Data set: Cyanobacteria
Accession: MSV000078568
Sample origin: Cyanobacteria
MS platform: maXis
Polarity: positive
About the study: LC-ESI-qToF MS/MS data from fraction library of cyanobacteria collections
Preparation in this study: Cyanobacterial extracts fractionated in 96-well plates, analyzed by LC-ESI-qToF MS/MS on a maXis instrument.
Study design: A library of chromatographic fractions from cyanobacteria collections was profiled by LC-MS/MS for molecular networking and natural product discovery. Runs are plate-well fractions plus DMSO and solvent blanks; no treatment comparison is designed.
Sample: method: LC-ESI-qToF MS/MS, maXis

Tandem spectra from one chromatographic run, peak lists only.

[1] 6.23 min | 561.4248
124.094:4 135.050:4 196.929:4 200.173:5 215.064:4 218.916:4 235.125:4 245.201:4 245.223:4 251.206:4 279.168:4 306.725:5 330.969:4 349.250:35 350.247:9 350.889:4 351.157:4 362.849:4 368.917:5 383.723:5 429.860:5 430.236:4 434.868:4 440.172:4 450.819:5 456.824:4 461.285:4 499.967:5 515.326:4 519.522:4 528.491:6 528.990:4 535.996:4 542.870:4 553.499:5 561.425:100

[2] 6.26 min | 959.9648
123.115:3 131.080:5 226.954:4 277.029:4 330.216:4 379.032:4 387.213:5 394.267:3 515.326:4 516.333:3 539.291:3 542.819:3 574.790:6 617.429:3 665.264:4 679.129:3 733.307:3 736.215:4 780.474:4 823.801:4 841.680:3 843.645:4 847.904:2 865.714:4 873.667:4 876.859:3 910.270:4 927.779:4 940.670:3 943.547:6 949.796:2 957.986:3 959.967:100

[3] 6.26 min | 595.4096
109.102:6 113.061:8 140.151:7 186.140:7 212.213:6 213.185:7 216.139:6 261.141:8 262.159:6 263.068:6 279.170:6 280.189:6 313.266:5 323.194:6 365.223:6 383.232:64 383.322:10 384.233:15 384.286:6 398.209:6 411.229:6 459.176:7 464.231:6 473.284:6 479.771:7 480.202:6 491.331:10 496.174:6 517.134:7 533.078:6 574.510:6 577.507:6 592.407:13 593.359:7 593.429:8 595.409:100

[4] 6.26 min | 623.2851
187.013:8 232.126:8 234.875:6 238.138:8 245.962:7 280.152:7 337.808:7 417.249:6 438.174:7 442.861:7 460.857:8 474.243:9 481.223:7 487.245:8 489.202:9 491.128:7 492.245:9 501.214:7 502.257:10 505.253:10 506.339:7 519.275:12 532.240:7 544.252:7 545.256:10 547.264:15 550.265:6 559.165:7 561.323:8 563.258:10 564.266:16 579.290:21 580.294:25 605.269:14 607.514:8 623.285:100

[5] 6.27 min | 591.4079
97.064:8 113.054:10 129.089:9 136.053:9 142.085:11 143.111:11 175.005:9 197.066:10 207.095:8 232.129:9 250.116:9 265.073:8 279.177:9 289.138:7 313.123:7 334.968:11 345.285:7 347.222:8 352.246:9 376.262:8 377.220:8 383.231:100 384.242:10 410.894:10 422.174:9 453.169:9 454.216:8 484.219:8 495.234:9 511.272:12 530.252:9 532.715:11 574.356:9 576.236:8 588.383:8 591.404:75

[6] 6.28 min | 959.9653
274.079:2 329.215:3 339.284:2 371.157:3 424.488:4 429.167:3 458.694:3 461.118:3 517.153:2 555.148:3 569.240:5 582.339:3 646.229:3 653.398:3 669.249:3 701.494:3 713.623:3 736.193:3 736.480:3 762.486:2 772.073:4 818.731:2 839.632:3 866.493:2 873.844:3 877.525:2 887.731:3 895.546:4 895.951:2 896.893:2 912.637:2 912.998:3 922.319:3 955.581:3 957.446:3 959.964:100

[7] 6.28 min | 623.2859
212.195:3 213.144:4 258.155:3 308.114:3 395.049:3 412.207:3 421.267:3 423.189:4 428.253:4 441.325:3 448.255:3 465.221:3 466.240:5 473.229:5 477.230:3 487.237:7 491.247:4 505.257:5 518.242:3 520.272:4 522.234:3 524.237:4 533.244:4 535.300:4 546.262:9 547.266:13 548.273:5 549.489:3 550.253:4 574.263:4 579.296:17 580.300:6 581.298:6 591.258:6 605.271:13 623.286:100

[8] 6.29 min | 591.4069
105.069:6 158.091:6 163.111:7 196.117:5 198.922:8 213.176:11 221.219:5 237.147:7 241.154:6 244.127:7 259.135:7 272.865:6 279.190:7 289.229:5 301.139:8 315.024:6 349.228:5 353.249:5 379.148:7 381.652:7 383.232:68 384.233:9 405.197:6 416.196:7 431.839:11 440.823:6 466.162:6 479.209:5 523.267:6 526.249:6 527.524:6 539.175:5 547.354:6 557.204:6 582.772:6 591.406:100

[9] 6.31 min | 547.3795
148.111:7 165.056:6 171.041:6 175.989:6 192.955:8 231.111:8 233.127:7 236.152:6 250.906:9 258.274:7 301.142:6 311.206:9 323.821:6 365.142:6 365.245:7 368.818:6 376.819:7 398.972:9 471.476:6 477.137:8 478.886:6 491.490:8 501.196:7 504.284:6 505.264:10 506.324:7 509.235:6 515.299:7 519.491:6 521.607:7 526.998:7 527.505:7 529.487:8 530.444:7 544.991:6 547.382:100

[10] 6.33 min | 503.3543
140.986:5 204.056:5 226.951:4 240.882:7 243.916:7 250.900:5 290.203:7 299.173:6 302.892:5 333.254:5 350.121:7 355.355:7 368.306:4 373.219:6 397.109:5 418.852:6 420.018:5 425.247:6 438.678:5 440.214:6 450.817:4 453.195:5 485.201:5 497.145:5 500.248:5 503.354:100

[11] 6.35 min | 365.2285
143.090:6 153.046:7 155.009:5 158.968:6 177.115:5 186.111:8 195.123:8 209.113:7 220.128:6 226.981:8 242.281:7 263.146:6 265.145:13 268.810:6 269.091:6 279.170:6 289.131:7 299.700:7 301.968:9 316.680:9 319.267:7 324.771:6 327.225:5 336.178:7 339.749:6 341.171:6 345.245:7 347.242:8 349.170:7 358.924:7 362.230:5 363.154:7 363.212:32 363.244:18 365.229:100

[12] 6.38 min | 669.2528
226.949:7 243.146:9 270.755:7 305.204:9 318.084:7 332.902:9 350.855:8 441.317:9 468.352:8 497.229:8 498.122:7 503.297:9 508.804:10 525.802:8 534.232:18 536.215:8 540.224:10 542.264:8 544.327:9 551.240:9 554.209:8 565.239:18 568.233:17 569.216:8 582.306:7 583.286:8 587.273:8 593.385:8 596.249:8 610.250:8 623.309:8 632.085:8 633.076:7 662.265:8 667.511:16 669.254:100

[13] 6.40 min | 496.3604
110.057:5 145.051:4 156.143:6 158.971:6 181.081:5 201.002:5 219.211:4 226.130:5 226.950:7 227.098:5 239.239:5 290.164:4 297.070:4 339.288:5 358.121:5 363.201:5 367.782:4 368.241:5 371.744:6 374.854:5 393.291:7 395.330:5 395.889:5 407.235:5 409.290:19 410.290:7 419.920:5 422.862:4 437.293:5 468.176:5 485.240:4 493.316:6 494.251:7 494.341:5 494.568:7 496.360:100

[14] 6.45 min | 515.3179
175.063:2 207.060:2 236.133:2 236.195:3 266.124:3 297.115:2 355.220:2 358.819:2 377.252:2 380.261:2 384.254:2 385.132:2 423.820:2 468.288:2 485.275:2 494.801:3 503.021:2 504.978:2 512.824:2 513.310:2 515.319:100

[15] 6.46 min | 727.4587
176.031:11 185.132:9 208.205:9 244.186:9 288.921:9 292.903:8 298.025:10 314.293:13 331.212:11 334.808:8 360.253:9 361.234:12 388.212:7 389.221:9 389.264:8 419.142:10 431.186:7 480.299:9 495.359:9 531.281:14 535.743:9 547.410:8 550.497:8 579.256:12 591.370:9 600.041:8 604.168:9 610.412:8 631.735:9 647.758:10 677.523:11 683.260:8 685.246:10 688.373:8 693.133:8 727.459:100

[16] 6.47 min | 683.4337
105.068:8 129.103:11 158.966:10 212.184:9 257.117:9 281.219:13 358.709:13 360.257:16 363.357:9 373.134:8 392.199:8 482.128:9 493.885:10 494.672:10 500.346:9 502.231:10 503.217:9 505.327:11 506.213:11 516.307:9 523.254:8 561.516:11 600.295:10 603.669:9 607.190:8 618.533:9 619.483:10 630.909:9 637.269:8 652.782:11 661.527:11 663.095:9 680.427:12 680.813:9 681.278:9 683.432:100

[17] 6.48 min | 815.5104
121.068:6 270.912:4 310.154:4 311.256:4 375.206:4 427.253:5 449.238:4 474.805:4 477.072:4 515.304:3 520.303:5 551.179:4 575.258:4 591.264:6 597.830:4 606.416:5 606.465:5 625.305:6 629.725:4 638.461:4 648.427:5 666.821:4 672.786:4 691.243:5 693.647:4 727.928:4 729.186:3 738.215:5 745.544:4 751.524:4 776.416:4 812.534:3 813.559:3 815.509:100

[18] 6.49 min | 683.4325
126.023:7 158.966:6 185.918:5 199.097:6 251.118:5 287.144:6 288.931:6 301.927:8 303.197:7 351.206:6 360.247:6 365.237:5 371.161:5 398.185:6 399.210:6 422.203:5 449.322:8 469.210:6 471.299:6 475.235:5 483.156:5 537.190:6 581.264:6 582.210:5 583.743:5 588.784:6 605.441:6 625.293:5 632.260:6 637.722:6 644.257:6 673.287:5 680.505:5 681.274:5 681.336:5 683.431:100

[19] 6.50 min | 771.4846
107.966:2 135.052:2 252.043:3 287.145:2 297.142:3 313.148:2 317.147:2 416.246:2 445.332:2 498.931:3 525.260:2 565.301:2 608.584:3 609.763:2 625.288:2 653.734:3 660.003:3 662.726:2 669.077:2 670.264:3 674.351:2 677.917:2 691.275:2 693.694:3 694.234:2 696.228:2 703.251:2 725.476:2 753.618:4 757.575:2 767.126:2 767.545:3 768.536:2 769.004:3 769.361:2 771.486:100

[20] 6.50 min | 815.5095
203.011:3 215.003:2 224.157:4 241.111:3 247.197:3 262.139:3 301.177:4 383.263:3 439.029:2 462.967:2 482.023:3 503.253:3 533.266:3 546.210:3 548.748:3 555.843:3 585.442:3 595.229:4 597.611:3 633.442:3 643.848:3 648.325:3 658.123:4 708.497:4 721.723:3 723.510:3 729.975:3 735.838:4 742.108:3 748.961:3 813.489:2 815.514:100

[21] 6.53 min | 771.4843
90.974:2 150.131:1 216.927:1 226.955:2 233.784:2 282.125:1 285.242:1 337.142:1 350.215:2 369.219:1 391.182:2 413.246:1 487.237:1 495.425:1 518.240:1 568.907:1 596.214:2 634.875:1 641.698:1 671.429:1 671.759:2 676.772:1 685.370:1 698.846:2 699.372:1 720.376:2 723.734:1 734.521:1 742.911:2 752.609:1 767.528:2 768.523:2 769.068:1 769.349:2 769.558:2 771.486:100

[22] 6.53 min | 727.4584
107.968:2 179.145:2 212.204:2 226.951:2 239.239:3 242.885:2 243.118:2 262.039:3 271.158:2 273.125:2 275.174:3 285.239:2 313.273:2 327.261:3 331.168:2 337.095:2 360.248:2 375.213:2 383.184:2 389.256:2 435.229:2 495.797:2 502.217:2 513.398:2 514.147:2 523.859:2 539.273:2 550.777:2 641.367:4 649.720:2 661.374:2 682.386:2 689.794:2 714.969:2 725.512:4 727.459:100

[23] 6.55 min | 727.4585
143.109:1 188.076:1 226.953:1 271.148:1 353.227:1 362.208:1 365.224:1 379.078:1 392.281:1 419.243:1 446.231:1 447.232:1 452.860:1 453.182:1 460.183:2 479.248:1 499.193:1 499.229:1 511.371:1 585.013:1 588.933:1 589.223:1 621.223:1 641.340:3 663.259:1 668.734:1 669.789:1 680.214:1 704.819:1 723.513:1 724.503:2 724.795:1 725.186:1 725.302:2 725.521:2 727.458:100

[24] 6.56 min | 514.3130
118.084:6 153.047:7 192.096:6 212.921:7 242.845:6 302.133:36 303.139:6 305.131:6 312.852:6 393.311:6 407.219:6 430.843:6 436.526:7 444.223:6 450.221:5 476.220:5 482.132:6 494.247:10 494.367:9 504.749:7 511.411:6 514.314:100

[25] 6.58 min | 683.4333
200.098:1 215.090:1 220.028:1 246.115:1 249.257:1 326.128:1 331.161:1 341.303:1 355.295:1 359.310:1 361.238:1 374.265:1 419.230:1 427.224:1 483.173:1 510.597:1 535.798:1 542.374:1 554.197:1 576.523:1 578.283:1 584.763:1 587.075:1 596.220:1 597.318:2 606.558:1 609.090:1 611.784:1 616.821:1 649.928:1 650.328:1 659.716:1 679.474:2 679.942:1 680.496:1 683.433:100

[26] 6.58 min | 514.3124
97.103:9 156.146:8 158.964:8 175.973:6 191.181:6 198.207:5 229.046:7 235.125:5 237.107:7 302.137:48 303.139:18 304.186:6 332.201:5 340.274:5 365.131:6 417.367:10 454.216:6 476.229:4 479.169:7 511.348:6 512.249:6 512.389:6 514.312:100

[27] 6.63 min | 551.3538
214.119:2 215.084:3 243.124:2 251.023:2 276.083:2 301.139:3 315.166:2 372.908:2 417.248:2 421.206:2 437.200:2 451.168:2 452.210:2 453.226:4 463.181:2 463.219:2 463.322:2 465.194:2 479.388:2 480.478:2 481.261:3 490.137:2 509.150:2 509.256:4 519.986:2 520.358:2 520.490:2 523.254:4 525.202:3 525.247:4 526.262:2 526.985:3 527.482:2 548.391:3 549.102:2 551.354:100

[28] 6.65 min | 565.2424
107.052:10 285.244:18 311.260:11 327.185:8 349.079:9 359.709:8 381.139:8 385.808:9 390.246:11 450.233:14 451.239:9 463.208:12 465.203:9 465.248:8 476.216:14 478.177:8 482.255:8 482.875:9 491.023:8 493.274:9 504.204:12 509.990:9 519.227:11 521.221:25 521.271:9 522.226:31 536.237:18 538.232:12 547.363:9 549.499:13 550.213:17 551.231:19 562.373:8 562.432:9 563.452:9 565.244:100

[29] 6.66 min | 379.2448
106.947:6 139.116:7 145.104:7 170.041:8 175.957:5 184.163:6 202.017:6 224.908:6 227.194:7 227.879:6 241.924:8 252.868:6 258.079:6 262.088:6 279.101:7 292.147:6 301.175:6 308.128:8 310.898:6 313.183:6 315.158:8 336.868:9 347.096:7 347.251:7 377.227:38 377.739:7 379.246:100

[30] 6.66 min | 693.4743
212.201:5 242.002:4 281.129:4 301.159:4 331.411:6 333.153:4 392.278:5 411.661:5 424.899:5 440.339:4 441.191:4 441.292:5 448.828:4 481.294:5 485.052:4 503.342:5 532.844:5 535.259:4 538.871:5 539.361:4 562.177:5 567.072:4 576.270:4 588.113:4 597.241:5 604.285:4 613.016:4 613.371:4 621.208:5 647.044:4 655.231:4 655.332:5 657.392:5 672.450:7 673.178:6 693.474:100

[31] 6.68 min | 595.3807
51.912:1 127.033:1 135.052:1 142.057:1 142.125:1 155.066:1 170.093:1 171.063:1 182.122:1 186.078:1 199.098:1 200.101:1 215.087:1 228.125:1 232.095:1 243.119:2 245.123:1 259.126:1 261.138:1 262.101:1 287.149:1 315.175:1 315.268:1 327.207:1 384.246:1 469.245:1 509.269:4 510.279:2 549.279:1 565.248:1 580.252:1 580.497:1 584.310:1 592.358:1 592.429:1 595.380:100

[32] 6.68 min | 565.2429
121.097:4 161.999:4 190.895:4 254.139:5 378.122:4 408.666:4 435.213:5 451.242:5 464.257:5 465.209:5 473.211:4 474.270:4 475.219:4 478.215:6 493.219:9 493.253:7 494.220:6 495.235:4 504.208:4 508.082:4 518.262:4 521.216:21 521.702:4 522.223:17 523.250:4 536.239:4 537.242:7 538.196:5 547.236:9 548.238:7 550.217:30 551.222:13 552.225:6 552.273:5 563.300:4 565.242:100

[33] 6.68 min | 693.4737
145.063:6 189.164:7 212.198:7 219.178:8 319.157:8 360.249:12 361.254:6 391.237:9 392.276:15 393.086:6 393.279:6 421.234:6 449.765:6 468.266:7 479.230:6 480.290:7 490.855:6 492.912:7 503.248:7 520.235:6 521.907:7 542.763:6 565.244:7 573.793:9 576.285:11 580.190:9 604.310:8 605.367:6 616.154:6 619.196:6 622.961:9 650.836:8 651.336:10 660.729:6 691.438:6 693.474:100

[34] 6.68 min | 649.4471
105.064:6 108.084:6 189.109:7 208.027:6 212.201:5 220.140:6 282.161:5 291.835:5 298.059:5 299.225:7 363.254:5 370.237:5 372.162:6 382.224:5 392.275:8 443.163:8 460.777:5 470.254:8 473.284:5 486.223:5 517.279:5 517.832:5 534.279:5 549.265:5 555.125:5 575.181:5 592.198:5 604.887:5 606.769:6 635.211:4 635.422:5 647.160:5 647.283:5 647.332:5 647.408:13 649.449:100

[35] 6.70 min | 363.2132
105.071:2 111.124:2 137.067:2 153.050:2 158.963:2 167.067:2 173.130:2 193.104:2 230.960:2 244.096:2 245.086:2 247.128:2 251.241:2 251.967:1 255.047:2 256.056:1 279.111:3 281.977:2 286.329:2 287.308:1 293.029:2 295.210:1 296.679:1 314.099:2 317.257:2 322.054:2 333.109:2 336.124:2 340.998:2 341.119:2 342.705:2 344.901:2 346.266:2 352.703:2 361.237:4 363.214:100

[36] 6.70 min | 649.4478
142.940:4 152.081:4 165.066:6 221.115:4 226.951:4 254.158:4 264.973:4 278.277:4 342.068:7 347.415:6 348.184:5 358.219:4 363.209:4 364.215:5 477.085:4 496.413:4 515.159:4 515.778:5 524.611:5 534.247:4 536.273:5 538.825:5 546.340:5 547.284:6 555.275:6 557.078:4 567.664:5 569.235:6 570.271:6 585.090:6 590.200:5 606.195:6 625.004:5 638.843:5 646.047:5 649.447:100

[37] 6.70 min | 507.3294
95.045:6 105.068:6 127.051:8 143.080:6 171.057:6 188.921:6 198.039:8 212.094:9 228.008:6 243.124:7 265.067:7 266.128:11 313.267:7 314.283:6 315.102:7 365.230:9 368.661:6 379.175:7 381.209:6 392.294:7 407.665:7 421.212:14 423.218:6 447.417:6 463.258:8 464.265:6 467.216:6 468.219:7 471.325:9 478.020:8 481.136:6 488.186:6 505.161:6 505.296:7 507.329:100

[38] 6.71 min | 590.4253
54.000:17 135.084:17 158.994:21 165.096:25 167.098:21 177.107:23 184.112:17 193.124:16 209.110:19 247.219:20 265.160:20 275.971:19 327.243:16 336.259:20 337.230:21 338.262:16 341.200:16 363.210:26 379.299:17 383.236:19 389.232:18 407.239:21 434.208:24 509.267:40 522.366:16 526.423:17 542.808:26 543.816:18 558.789:16 573.396:48 573.459:17 574.400:43 583.262:18 587.231:23 588.422:22 590.426:100

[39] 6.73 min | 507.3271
139.069:5 142.059:5 156.068:5 200.098:4 214.119:6 215.099:7 230.969:5 245.180:4 259.113:6 279.187:5 282.901:5 288.918:5 292.890:6 322.872:5 325.198:4 331.281:5 336.142:5 366.665:4 382.196:6 383.240:4 387.902:4 389.676:6 393.295:4 399.214:4 402.861:4 421.219:7 422.220:10 425.259:7 438.328:5 443.477:6 490.842:5 493.310:5 501.963:4 504.316:6 507.327:100

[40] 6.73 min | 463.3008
105.066:8 127.040:7 135.117:11 140.146:6 159.036:7 171.062:7 181.161:8 212.202:12 215.096:7 249.150:7 314.156:9 317.200:7 343.173:7 377.198:9 403.205:10 424.193:7 443.267:7 460.191:8 460.384:9 461.785:6 463.302:100
